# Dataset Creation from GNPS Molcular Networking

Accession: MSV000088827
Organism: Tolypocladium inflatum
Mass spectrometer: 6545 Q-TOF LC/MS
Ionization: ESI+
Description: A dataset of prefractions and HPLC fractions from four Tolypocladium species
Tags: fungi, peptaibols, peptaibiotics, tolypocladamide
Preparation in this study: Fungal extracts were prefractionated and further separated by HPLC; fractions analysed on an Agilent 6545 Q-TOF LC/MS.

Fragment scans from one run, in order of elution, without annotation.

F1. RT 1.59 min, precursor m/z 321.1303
# big peaks (above 30% of base peak)
321.129
# mid-size peaks (5-30%)
189.911	252.892	281.214	187.055	302.797
# small peaks (below 5%)
196.895

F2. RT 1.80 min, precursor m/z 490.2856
# big peaks (above 30% of base peak)
348.814	140.917	352.754	103.039
# mid-size peaks (5-30%)
59.049

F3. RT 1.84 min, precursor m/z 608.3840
# big peaks (above 30% of base peak)
133.085	229.141
# mid-size peaks (5-30%)
89.060	441.262	592.367	592.827	574.796	548.775

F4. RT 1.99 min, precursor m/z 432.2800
# big peaks (above 30% of base peak)
89.059	133.088
# mid-size peaks (5-30%)
391.939	409.797	273.792	415.254	177.115	388.914	373.737
# small peaks (below 5%)
120.006

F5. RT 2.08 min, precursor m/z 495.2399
# big peaks (above 30% of base peak)
495.238
# mid-size peaks (5-30%)
400.814	142.097	263.911	342.877	367.235	478.089	451.741	235.966

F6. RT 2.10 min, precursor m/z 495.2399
# big peaks (above 30% of base peak)
495.241
# mid-size peaks (5-30%)
390.743	90.975	377.272	330.852	478.790	418.937
# small peaks (below 5%)
377.333

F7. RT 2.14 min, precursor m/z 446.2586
# big peaks (above 30% of base peak)
103.039	59.049	268.866
# mid-size peaks (5-30%)
189.809	142.929
# small peaks (below 5%)
115.962

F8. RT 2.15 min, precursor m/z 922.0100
# big peaks (above 30% of base peak)
921.998	789.981	677.969	474.934
# mid-size peaks (5-30%)
248.914	657.970	299.930	229.926	583.962	678.982	790.990	433.939	261.963	554.011	791.050
# small peaks (below 5%)
792.019

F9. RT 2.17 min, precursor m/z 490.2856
# big peaks (above 30% of base peak)
103.038	376.834	392.090	403.798	444.775	87.046	444.670	471.727	446.854	367.190	133.084
# mid-size peaks (5-30%)
473.698
# small peaks (below 5%)
475.773

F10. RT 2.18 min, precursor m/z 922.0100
# big peaks (above 30% of base peak)
922.010
# mid-size peaks (5-30%)
115.014	339.116	133.980	419.990	603.159	128.070
# small peaks (below 5%)
789.984	872.562	341.929	677.915

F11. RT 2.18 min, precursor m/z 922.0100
# big peaks (above 30% of base peak)
922.010	321.932	545.955	565.968	235.034	433.938
# mid-size peaks (5-30%)
65.018	677.974	789.995	360.930	678.958	453.954	344.933	458.954	175.988	391.938	319.935	165.944

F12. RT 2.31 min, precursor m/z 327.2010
# big peaks (above 30% of base peak)
287.131	89.059	134.093	210.088	243.853

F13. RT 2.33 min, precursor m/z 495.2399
# big peaks (above 30% of base peak)
495.240
# mid-size peaks (5-30%)
181.917	326.914	388.952	454.733	282.902
# small peaks (below 5%)
384.818

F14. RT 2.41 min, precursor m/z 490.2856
# big peaks (above 30% of base peak)
428.825	103.040	375.766	147.104	133.086	429.783	134.090	91.077	229.155	417.905
# mid-size peaks (5-30%)
354.089	473.260	433.759	396.878	199.131	430.934
# small peaks (below 5%)
422.838

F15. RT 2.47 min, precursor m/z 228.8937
# big peaks (above 30% of base peak)
84.960	156.889
# mid-size peaks (5-30%)
135.055	107.061	189.093	149.089	123.869	127.874	156.081	200.826

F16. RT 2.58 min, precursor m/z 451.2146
# big peaks (above 30% of base peak)
451.213	240.881
# mid-size peaks (5-30%)
390.769	171.114	447.981	311.168	421.801	378.804	393.211	330.870	231.070
# small peaks (below 5%)
213.109

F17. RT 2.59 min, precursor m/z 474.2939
# big peaks (above 30% of base peak)
177.112	133.085	89.059
# mid-size peaks (5-30%)
369.050	371.228	99.044	459.280	365.792	313.009	431.720

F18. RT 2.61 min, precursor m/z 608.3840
# big peaks (above 30% of base peak)
133.087	73.063	89.059	221.138	503.309	526.869
# mid-size peaks (5-30%)
534.723	592.359	178.119	459.276
# small peaks (below 5%)
590.749

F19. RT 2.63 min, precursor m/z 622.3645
# big peaks (above 30% of base peak)
570.315	87.044	334.784	90.978	183.148	467.834	403.725
# mid-size peaks (5-30%)
291.085	330.141
# small peaks (below 5%)
570.382

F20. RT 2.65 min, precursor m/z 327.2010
# big peaks (above 30% of base peak)
132.085	91.054	140.916	176.910	82.066	128.874	185.096
# mid-size peaks (5-30%)
151.885	130.078	113.920

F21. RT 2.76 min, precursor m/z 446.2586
# big peaks (above 30% of base peak)
89.060	59.049
# mid-size peaks (5-30%)
381.734	296.940	294.038	355.137

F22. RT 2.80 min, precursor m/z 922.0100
# big peaks (above 30% of base peak)
922.008
# mid-size peaks (5-30%)
565.969	207.923	679.961
# small peaks (below 5%)
309.971	789.977	916.221	677.975

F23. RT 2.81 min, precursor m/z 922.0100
# big peaks (above 30% of base peak)
922.012	789.988	677.973	565.961
# mid-size peaks (5-30%)
229.926	250.913	291.941	216.950	391.965	545.951	678.975	190.954	430.137	543.961	635.961	473.956	351.935	469.758

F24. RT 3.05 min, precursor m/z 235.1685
# big peaks (above 30% of base peak)
55.935	81.043	51.023	115.053	55.055
# mid-size peaks (5-30%)
178.066	111.043

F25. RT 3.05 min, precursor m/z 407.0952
# big peaks (above 30% of base peak)
407.099	293.066	64.016	254.831
# mid-size peaks (5-30%)
367.896	158.964	105.044	380.832	350.159	309.848	312.057
# small peaks (below 5%)
303.184	360.791	279.068

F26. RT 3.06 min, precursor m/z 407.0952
# big peaks (above 30% of base peak)
142.073	169.101	200.806

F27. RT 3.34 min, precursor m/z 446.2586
# big peaks (above 30% of base peak)
89.060	133.088	103.038	131.068	73.030
# mid-size peaks (5-30%)
207.120	167.070	348.192	336.864	376.833	239.147	147.063	407.100

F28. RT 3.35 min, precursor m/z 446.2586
# big peaks (above 30% of base peak)
103.040	283.779
# mid-size peaks (5-30%)
285.121	236.805

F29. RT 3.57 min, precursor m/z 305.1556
# big peaks (above 30% of base peak)
240.887	219.137	182.901	221.975	129.054	206.822	172.940	177.162	100.932
# mid-size peaks (5-30%)
177.056	195.116	243.173

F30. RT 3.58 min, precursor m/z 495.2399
# big peaks (above 30% of base peak)
495.237	451.105	443.147	437.238	413.810	480.981
# mid-size peaks (5-30%)
453.824	381.823	221.142	87.044	276.820	266.165	389.713
# small peaks (below 5%)
415.812

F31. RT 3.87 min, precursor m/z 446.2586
# big peaks (above 30% of base peak)
133.085	103.038	113.061	115.957	177.112
# mid-size peaks (5-30%)
337.805	147.063	414.771	417.144	221.141	429.225	180.891

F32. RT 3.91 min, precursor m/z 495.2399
# big peaks (above 30% of base peak)
495.241	341.178	120.004
# mid-size peaks (5-30%)
107.966	358.022	432.887	302.898	481.117	478.157	439.110	329.189

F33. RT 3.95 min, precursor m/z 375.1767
# big peaks (above 30% of base peak)
301.177	375.177	222.879	341.210	96.921	115.958	90.976	314.174	241.871	315.757
# mid-size peaks (5-30%)
275.094	358.084	330.177	206.170

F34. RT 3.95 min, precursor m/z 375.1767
# big peaks (above 30% of base peak)
375.177	231.133	133.075	208.125
# mid-size peaks (5-30%)
84.960	71.929	166.934
# small peaks (below 5%)
246.137

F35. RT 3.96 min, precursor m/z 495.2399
# big peaks (above 30% of base peak)
495.240	479.154	450.780	286.919	90.063	410.185
# mid-size peaks (5-30%)
478.761	292.115	457.087	432.088	451.155	437.241

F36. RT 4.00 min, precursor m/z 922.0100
# big peaks (above 30% of base peak)
922.001	789.989	677.971
# mid-size peaks (5-30%)
790.983	412.946	485.116	394.195	165.940	419.988	299.924	127.987	651.983	227.930	565.961	320.915	656.263	453.948	608.115

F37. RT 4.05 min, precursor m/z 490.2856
# big peaks (above 30% of base peak)
103.038	224.132	89.062
# mid-size peaks (5-30%)
54.004	338.191	224.160

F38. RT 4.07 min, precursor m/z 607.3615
# big peaks (above 30% of base peak)
177.114	591.355	592.363	109.030	117.090	131.068	133.087
# mid-size peaks (5-30%)
468.293	577.185
# small peaks (below 5%)
592.663

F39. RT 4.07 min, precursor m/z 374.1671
# big peaks (above 30% of base peak)
133.088	137.097	209.132	243.944	303.085	273.148	109.028	121.050	195.101	291.131
# mid-size peaks (5-30%)
199.960	317.207	93.068	309.802	144.930	157.992	261.146

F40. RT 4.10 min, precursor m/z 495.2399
# big peaks (above 30% of base peak)
495.239
# mid-size peaks (5-30%)
306.843	117.091	254.174	322.930	116.945

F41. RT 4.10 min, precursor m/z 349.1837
# big peaks (above 30% of base peak)
349.181	145.099
# mid-size peaks (5-30%)
268.177	223.101	227.180	332.874	288.973	123.116	287.202	196.100	263.862	123.044	137.095	158.911	183.117	211.149	203.138
# small peaks (below 5%)
226.110

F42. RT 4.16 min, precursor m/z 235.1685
# big peaks (above 30% of base peak)
174.102	57.070	211.084	82.981	179.109	109.028	137.021	95.059	184.970
# mid-size peaks (5-30%)
136.063	159.081	157.098	195.096	163.048
# small peaks (below 5%)
146.941

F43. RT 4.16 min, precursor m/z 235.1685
# big peaks (above 30% of base peak)
68.995	120.952	69.034	91.053	120.054	77.039	134.092	165.067
# mid-size peaks (5-30%)
55.934	84.962	144.938

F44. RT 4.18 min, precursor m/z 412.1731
# big peaks (above 30% of base peak)
412.173	378.783	326.134
# mid-size peaks (5-30%)
146.116	177.041	103.038	117.958	216.060	186.054	278.916	310.145	395.170	346.810	347.678	291.120
# small peaks (below 5%)
264.144	282.164	379.173

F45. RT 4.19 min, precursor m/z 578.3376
# big peaks (above 30% of base peak)
89.060	102.068	118.084	87.044	219.134	103.040
# mid-size peaks (5-30%)
390.768	251.075	535.051
# small peaks (below 5%)
471.108

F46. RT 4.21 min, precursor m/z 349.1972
# big peaks (above 30% of base peak)
171.146	183.118	267.146	234.846	174.935	285.187	234.865	270.190	221.090	293.082	334.213	240.956	297.049	266.139	289.217	303.195	224.979	304.895

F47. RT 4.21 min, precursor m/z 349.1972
# big peaks (above 30% of base peak)
57.031	161.132	67.053	57.070	159.116	245.154	228.850	212.122
# mid-size peaks (5-30%)
155.084	89.059	333.956	105.071

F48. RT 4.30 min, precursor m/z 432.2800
# big peaks (above 30% of base peak)
89.060	177.113
# mid-size peaks (5-30%)
185.098	103.040	133.085	390.803	415.252	342.777	388.827	320.853	134.090	375.821

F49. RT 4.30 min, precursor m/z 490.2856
# big peaks (above 30% of base peak)
89.058	133.063	332.136	103.019	225.123	428.704	288.157	103.038
# mid-size peaks (5-30%)
371.208	336.117	251.125	188.917	133.100

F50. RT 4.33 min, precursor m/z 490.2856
# big peaks (above 30% of base peak)
64.977	96.087	356.802	392.207	89.059	231.928
# mid-size peaks (5-30%)
271.807	131.027	371.917	65.001

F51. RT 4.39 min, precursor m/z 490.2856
# big peaks (above 30% of base peak)
103.038	56.965	343.160	89.058	87.041
# mid-size peaks (5-30%)
446.284	248.157	335.106	240.024	346.821	235.012	250.143

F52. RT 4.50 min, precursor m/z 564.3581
# big peaks (above 30% of base peak)
58.042	424.113	229.035	89.061	184.075
# mid-size peaks (5-30%)
156.957	183.117	177.130	206.080
# small peaks (below 5%)
58.070

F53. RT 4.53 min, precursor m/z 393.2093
# big peaks (above 30% of base peak)
393.211	350.185
# mid-size peaks (5-30%)
89.060	266.896	55.055	359.185	375.234	323.914	97.066
# small peaks (below 5%)
283.082	332.768	279.084	375.174

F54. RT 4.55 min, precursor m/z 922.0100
# big peaks (above 30% of base peak)
922.011
# mid-size peaks (5-30%)
60.025	588.087	337.076	565.961	677.975
# small peaks (below 5%)
792.324	325.007	789.982

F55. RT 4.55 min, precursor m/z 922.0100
# big peaks (above 30% of base peak)
922.015	677.978	790.989
# mid-size peaks (5-30%)
321.928	565.956	95.008	657.974	434.950	215.001	342.921	433.944	789.998	706.316	808.009	293.932	324.794	791.985	340.921

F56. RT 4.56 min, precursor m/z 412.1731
# big peaks (above 30% of base peak)
89.060	302.845	340.197	369.798	290.102	340.800	310.142	383.113	133.084	412.178	337.779	312.119	170.117	356.140
# mid-size peaks (5-30%)
161.121	254.108	119.089	291.097

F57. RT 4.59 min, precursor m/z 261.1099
# big peaks (above 30% of base peak)
117.931	117.033	140.921	200.875	100.954	58.065	116.933	104.063
# mid-size peaks (5-30%)
60.043
# small peaks (below 5%)
85.100

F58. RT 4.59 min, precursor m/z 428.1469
# big peaks (above 30% of base peak)
89.059	228.145	351.917	254.794	242.055
# mid-size peaks (5-30%)
161.096	71.048	155.084	171.082	257.907	387.119
# small peaks (below 5%)
228.179

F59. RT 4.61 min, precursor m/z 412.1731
# big peaks (above 30% of base peak)
71.073	95.084	134.094
# mid-size peaks (5-30%)
142.079	91.057
# small peaks (below 5%)
71.098

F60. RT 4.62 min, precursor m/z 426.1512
# big peaks (above 30% of base peak)
426.151	409.078	90.063	261.026	240.107
# mid-size peaks (5-30%)
388.152	113.058	410.768	353.158	221.086	108.946	382.161	227.109	409.142	175.098	169.065	119.093	339.190
